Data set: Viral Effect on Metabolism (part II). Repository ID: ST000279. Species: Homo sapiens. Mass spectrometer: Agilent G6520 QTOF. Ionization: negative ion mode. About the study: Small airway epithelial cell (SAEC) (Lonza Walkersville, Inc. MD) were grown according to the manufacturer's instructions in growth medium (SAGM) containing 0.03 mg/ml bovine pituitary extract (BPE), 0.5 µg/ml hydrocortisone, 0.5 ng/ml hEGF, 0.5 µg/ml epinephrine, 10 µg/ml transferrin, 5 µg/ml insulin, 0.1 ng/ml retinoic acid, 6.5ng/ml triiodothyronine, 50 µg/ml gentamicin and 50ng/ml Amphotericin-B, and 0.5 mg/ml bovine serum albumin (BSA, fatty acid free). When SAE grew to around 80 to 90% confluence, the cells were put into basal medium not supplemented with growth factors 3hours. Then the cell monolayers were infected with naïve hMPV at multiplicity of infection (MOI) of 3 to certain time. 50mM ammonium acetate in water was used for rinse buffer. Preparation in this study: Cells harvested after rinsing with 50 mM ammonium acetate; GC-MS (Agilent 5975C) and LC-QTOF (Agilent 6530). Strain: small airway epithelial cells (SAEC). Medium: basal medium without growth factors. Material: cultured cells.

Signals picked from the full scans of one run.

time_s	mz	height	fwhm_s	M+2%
23	249.024	6.3e3	17	-
57	249.029	6.1e3	9	-
66	249.026	6.7e3	24	-
88	249.027	6.3e3	17	-
92	454.316	6.6e3	14	-
97	572.479	4.3e3	7	-
98	574.489	4.2e3	8	26
99	219.175	9.7e3	5	-
99	428.872	5.5e3	6	-
99	430.869	4.8e3	6	-
99	165.040	4.5e3	6	-
100	844.598	8.4e3	7	-
100	235.181	5.2e3	6	-
100	239.059	4.8e3	7	-
100	313.078	4.2e3	6	-
101	445.188	5.0e3	4	-
103	793.544	8.0e3	25	-
103	755.458	3.9e3	7	-
104	607.383	7.6e3	10	-
104	766.528	5.6e3	23	-
105	763.562	1.1e4	19	-
105	432.263	4.0e3	11	-
106	249.031	5.7e3	6	-
107	247.046	1.3e4	7	-
107	253.020	6.0e3	7	-
108	416.269	1.0e4	11	-
108	459.309	4.7e3	18	-
108	487.283	4.2e3	12	-
108	470.255	3.9e3	8	-
108	473.281	3.8e3	12	-
109	275.220	5.0e3	12	-
109	122.968	4.4e3	12	-
109	447.274	3.9e3	22	-
110	121.030	4.7e3	13	-
113	792.543	1.8e4	25	-
113	765.541	4.5e3	14	-
114	538.518	9.0e3	18	-
114	407.279	7.9e3	19	-
115	816.573	1.7e4	16	-
115	536.503	1.2e4	18	-
115	762.545	8.0e3	21	-
115	60.994	5.4e3	13	-
115	765.550	4.2e3	6	-
116	818.576	2.5e4	17	59
116	790.552	2.2e4	17	-
116	165.040	1.8e4	12	-
116	433.295	1.6e4	20	-
116	313.078	1.6e4	12	21
116	844.602	1.2e4	17	81
116	490.878	1.0e4	16	82
116	581.368	8.1e3	21	-
116	776.575	7.2e3	16	95
116	149.010	4.1e3	11	-
116	794.549	4.1e3	26	-
116	390.253	3.9e3	20	-
117	239.060	1.9e4	10	12
117	223.028	1.5e4	12	-
117	764.535	9.7e3	14	-
117	574.490	4.9e3	18	31
117	280.931	4.7e3	17	-
117	320.901	3.9e3	16	-
118	788.543	7.6e3	16	-
118	488.886	7.3e3	17	-
118	804.598	5.5e3	17	77
118	596.523	5.4e3	17	-
118	598.538	4.6e3	17	-
118	166.048	4.0e3	20	-
119	761.576	8.8e3	22	-
119	315.289	6.8e3	16	-
119	316.907	5.3e3	16	-
119	385.071	5.0e3	21	-
119	282.927	4.8e3	16	-
120	318.903	6.8e3	16	-
120	572.479	5.0e3	18	-
120	297.046	4.0e3	13	-
121	428.872	2.0e4	17	82
122	426.875	1.0e4	17	-
122	336.326	7.8e3	18	-
123	341.108	3.7e5	22	3
123	432.866	7.6e3	16	-
123	281.248	6.9e3	24	-
124	363.089	3.4e4	20	4
124	401.128	2.1e4	19	5
124	59.014	1.7e4	22	-
124	504.888	4.3e3	15	-
125	683.223	4.5e4	16	9
125	705.205	1.5e4	16	10
125	205.159	1.1e4	18	-
125	367.104	5.9e3	19	-
126	219.175	6.5e4	16	-
126	343.163	8.1e3	17	-
127	445.186	2.8e4	20	6
127	179.056	6.7e3	20	-
127	89.024	6.5e3	21	-
127	721.179	4.1e3	16	20
128	148.040	3.9e3	14	-
129	473.217	1.1e4	20	-
130	1033.988	2.2e4	9	-
130	996.011	1.7e4	13	-
130	955.971	1.3e4	9	-
130	1176.239	8.3e3	4	-
130	1040.039	7.2e3	17	-
130	253.217	6.3e3	24	-
135	616.470	4.2e3	4	-
135	241.217	4.0e3	15	-
136	119.036	1.1e5	13	-
136	966.997	7.4e4	9	-
136	966.000	4.7e4	9	-
136	255.232	4.5e4	15	2
136	283.263	3.0e4	13	-
136	215.032	1.9e4	5	-
136	820.570	1.9e4	4	-
136	792.539	1.8e4	4	-
136	940.001	1.2e4	6	-
136	846.589	1.0e4	5	33
136	763.563	1.0e4	4	-
136	766.528	7.0e3	4	-
136	378.088	6.8e3	10	-
136	764.543	6.7e3	5	-
136	794.547	6.6e3	4	-
136	248.972	6.2e3	7	-
136	806.587	5.7e3	6	-
136	125.009	5.7e3	5	-
136	765.559	4.8e3	5	-
136	957.971	4.3e3	9	-
136	227.201	4.0e3	23	-
136	698.550	3.9e3	6	-
139	207.079	2.4e4	6	6
139	177.050	3.9e3	6	-
140	175.051	6.8e4	6	-
140	154.955	1.2e4	5	-
141	172.966	1.7e4	5	-
141	248.984	8.2e3	6	-
144	818.592	4.9e4	6	-
144	764.558	2.0e4	6	-
144	847.617	1.2e4	7	-
145	790.556	3.4e4	5	-
145	816.575	2.8e4	5	-
145	844.605	2.2e4	5	-
145	763.576	2.2e4	6	-
145	762.570	1.9e4	6	-
145	776.572	1.6e4	5	-
145	778.577	1.4e4	6	38
145	766.538	1.3e4	9	-
145	805.607	5.9e3	6	-
145	871.688	4.0e3	4	-
146	752.556	2.1e4	9	25
146	768.554	9.1e3	9	-
146	728.556	7.6e3	21	-
149	722.511	1.4e4	13	-
149	134.047	6.9e3	9	-
150	742.538	3.5e4	13	29
150	724.527	2.3e4	11	-
150	726.542	2.1e4	18	-
150	740.522	1.3e4	10	-
150	738.511	3.8e3	17	-
151	700.527	5.1e4	15	13
151	714.506	3.2e4	10	-
151	698.511	2.3e4	11	-
151	716.521	2.2e4	12	-
151	696.496	7.0e3	10	-
151	712.492	5.3e3	9	-
152	688.490	1.2e4	10	15
153	672.495	2.5e4	11	16
153	686.476	8.8e3	9	-
159	1042.643	7.4e3	14	25
161	388.154	8.7e3	7	-
162	343.114	8.2e3	71	-
162	705.205	7.4e3	61	13
164	823.547	8.9e3	9	-
164	825.561	7.1e3	9	-
164	819.521	4.1e3	8	-
165	821.533	7.4e3	8	-
166	799.547	6.0e4	9	29
166	797.532	5.4e4	9	-
166	795.516	2.5e4	9	-
166	793.502	6.7e3	9	-
166	489.276	5.1e3	12	11
168	773.533	2.3e5	8	18
168	771.517	1.1e5	8	-
168	769.501	2.6e4	9	-
168	1115.649	5.6e3	9	-
169	767.486	5.3e3	10	-
170	745.501	1.1e5	8	-
170	747.516	7.8e4	17	13
170	743.487	2.9e4	9	-
170	741.471	4.0e3	8	-
171	719.485	2.8e4	10	-
171	721.498	9.0e3	9	-
171	473.281	8.4e3	8	10
171	409.261	8.4e3	8	12
171	453.287	5.4e3	9	-
172	717.470	1.4e4	9	-
172	365.237	1.1e4	8	12
174	421.226	2.7e5	8	7
174	464.313	1.4e4	11	-
175	763.341	2.2e4	8	17
175	321.209	2.0e4	9	10
176	381.231	3.9e4	8	8
176	425.256	2.3e4	8	9
176	469.283	1.3e4	9	11
176	513.308	6.1e3	9	16
177	337.205	5.0e4	8	-
177	465.304	3.9e4	8	10
177	480.307	1.7e4	12	6
177	462.297	1.3e4	11	-
177	807.423	4.6e3	9	25
178	679.320	5.9e3	8	14
179	502.292	6.4e3	11	-
179	1089.634	4.9e3	16	23
179	820.408	4.3e3	13	-
180	436.282	3.1e4	12	9
180	478.292	2.7e4	12	-
180	778.399	5.2e3	13	17
180	500.276	4.2e3	13	-
180	485.277	4.1e3	9	-
181	293.179	8.4e4	8	7
181	635.294	1.2e4	9	14
181	441.251	8.2e3	9	-
182	353.200	3.4e4	8	7
182	397.226	1.8e4	9	9
182	299.131	1.5e4	8	7
182	695.315	4.1e3	9	14
182	476.278	3.9e3	13	-
183	309.174	5.3e4	9	-
183	651.289	7.4e3	9	-
183	452.276	7.1e3	13	-
183	280.983	4.6e3	41	-
185	248.973	1.8e4	69	-
187	450.261	8.5e3	13	-
187	339.201	6.0e3	18	-
187	247.048	4.3e3	42	-
188	404.104	6.9e3	33	-
189	265.148	7.6e4	9	6
189	250.145	1.5e4	8	-
189	607.263	1.2e4	9	14
189	393.372	4.0e3	9	-
190	230.987	5.0e3	52	-
191	325.184	1.8e4	11	9
191	303.199	1.5e4	11	12
191	367.356	4.6e3	12	-
194	365.341	5.3e3	10	-
196	311.168	1.7e4	11	-
196	366.108	7.9e3	25	-
199	367.105	3.0e4	23	7
199	275.168	1.5e4	13	-
200	529.157	5.6e3	30	-
202	285.100	1.2e4	398	-
202	297.152	7.5e3	12	-
204	311.295	5.8e3	12	-
206	913.579	5.0e3	14	-
207	915.595	5.0e3	15	31
208	909.547	3.8e3	15	-
209	887.565	2.4e5	15	-
209	873.579	6.6e3	17	-
209	309.279	6.3e3	12	-
209	911.562	3.9e3	14	-
210	134.047	2.2e5	29	-
210	130.087	1.5e5	45	-
211	885.549	8.2e4	15	-
212	307.263	6.9e3	11	-
212	209.081	6.3e3	9	-
212	871.567	5.1e3	15	-
213	135.049	1.6e4	31	-
213	883.533	1.2e4	16	-
213	305.248	7.1e3	12	-
213	379.251	7.0e3	14	16
214	283.264	1.3e6	12	2
214	845.553	1.1e4	16	-
214	463.325	7.0e3	15	11
214	509.349	5.6e3	11	-
215	321.211	5.1e3	13	-
216	859.534	9.6e4	16	-
216	863.562	7.3e4	17	12
217	861.549	1.7e5	16	-
217	847.566	8.6e3	17	30
218	857.518	1.9e4	15	-
219	281.248	8.6e4	13	-
219	328.229	5.7e3	14	-
220	279.232	1.2e4	15	-
220	821.551	8.6e3	16	22
220	198.075	8.0e3	75	-
221	269.248	9.5e3	14	-
221	819.538	6.9e3	15	-
221	343.154	4.3e3	8	-
222	835.533	1.5e5	14	13
222	831.502	1.7e4	14	-
222	166.051	1.0e4	10	-
223	833.518	1.4e5	14	-
224	793.522	7.5e3	13	-
226	255.233	8.9e5	12	2
226	807.502	7.7e4	13	22
226	481.318	6.5e3	12	-
227	805.487	2.1e4	13	-
227	399.112	1.1e4	29	-
227	435.295	6.1e3	13	-
227	351.220	5.9e3	13	14
228	89.025	2.2e4	35	-
228	298.140	4.4e3	28	-
229	367.105	4.7e4	19	-
229	215.033	3.3e4	68	-
229	59.014	1.3e4	104	-
229	210.075	4.7e3	33	-
230	297.243	2.6e4	17	-
230	779.470	7.7e3	14	-
230	180.059	7.2e3	38	-
230	535.302	6.4e3	16	-
231	253.217	3.3e4	14	-
231	366.108	1.1e4	19	-
231	143.035	5.2e3	32	-
231	71.014	4.6e3	31	-
231	101.025	4.4e3	38	-
231	269.147	4.3e3	37	-
232	296.135	1.5e5	28	-
233	179.056	9.6e4	37	-
233	310.147	1.3e4	46	-
233	113.024	1.1e4	49	-
233	161.045	9.2e3	31	-
233	368.109	6.8e3	20	-
234	509.287	3.1e4	17	9
234	217.030	1.2e4	69	-
234	241.217	1.1e4	17	-
234	283.030	4.2e3	26	-
234	533.287	4.2e3	17	-
236	529.158	9.4e3	25	-
239	507.271	6.4e3	18	-
240	472.193	1.1e4	56	-
241	227.201	3.7e4	15	-
244	269.213	1.1e4	21	-
246	225.186	5.4e3	17	-
247	310.135	5.7e3	26	-
249	481.256	5.8e3	22	-
252	255.132	3.8e4	59	-
252	299.258	1.5e4	19	-
254	329.145	7.9e3	52	-
255	156.064	9.4e3	68	-
257	118.076	1.3e4	61	-
257	193.054	9.0e3	340	-
257	234.042	4.4e3	52	-
258	199.170	9.4e3	21	-
258	343.155	8.2e3	46	-
258	336.250	4.3e3	45	-
259	328.143	4.2e4	51	-
259	209.069	3.9e3	71	-
260	116.072	2.1e6	61	-
260	459.190	4.4e4	42	-
260	481.172	3.9e3	65	-
263	458.187	2.2e5	42	-
263	271.105	1.5e4	57	-
263	244.138	1.3e4	17	-
263	249.037	3.8e3	9	-
264	377.085	1.9e5	60	-
264	342.152	3.6e4	54	-
264	597.247	5.8e3	48	-
265	480.168	1.7e4	64	-
265	460.192	1.0e4	48	-
265	177.042	5.8e3	285	-
268	379.081	6.9e4	63	-
270	496.143	5.1e3	60	-
270	271.227	4.7e3	23	-
271	342.113	5.3e4	44	-
272	249.034	3.7e3	62	-
273	472.178	1.2e4	32	-
273	380.085	9.9e3	63	-
273	822.285	4.9e3	44	-
274	176.045	1.5e4	287	-
275	207.069	7.0e4	341	-
278	175.043	1.1e5	323	-
280	208.071	9.9e3	338	-
281	364.094	4.3e3	49	-
282	253.123	1.9e4	19	-
282	343.115	1.4e4	31	-
282	171.139	1.2e4	24	-
284	684.227	1.8e4	39	-
285	506.186	7.5e3	19	9
286	341.108	4.5e5	63	-
286	363.090	2.8e4	55	-
286	1151.705	1.2e4	32	-
286	402.132	5.5e3	29	-
286	721.179	4.8e3	29	-
287	683.224	6.5e4	36	-
287	164.071	3.4e4	32	-
287	705.205	1.5e4	27	10
288	456.172	5.7e3	45	-
289	401.128	3.3e4	29	-
289	239.077	8.0e3	38	-
290	1153.716	5.2e3	32	-
292	399.070	4.5e3	23	-
293	404.103	3.8e4	21	5
293	545.197	1.8e4	17	-
293	490.158	8.0e3	14	11
294	157.123	5.5e4	26	2
294	201.037	3.8e3	42	-
295	148.044	1.6e4	35	-
296	546.200	5.0e3	17	-
297	567.179	4.0e3	18	-
298	138.019	1.1e4	13	-
299	114.056	2.9e4	57	-
302	203.082	9.0e4	30	-
304	129.056	1.3e4	42	-
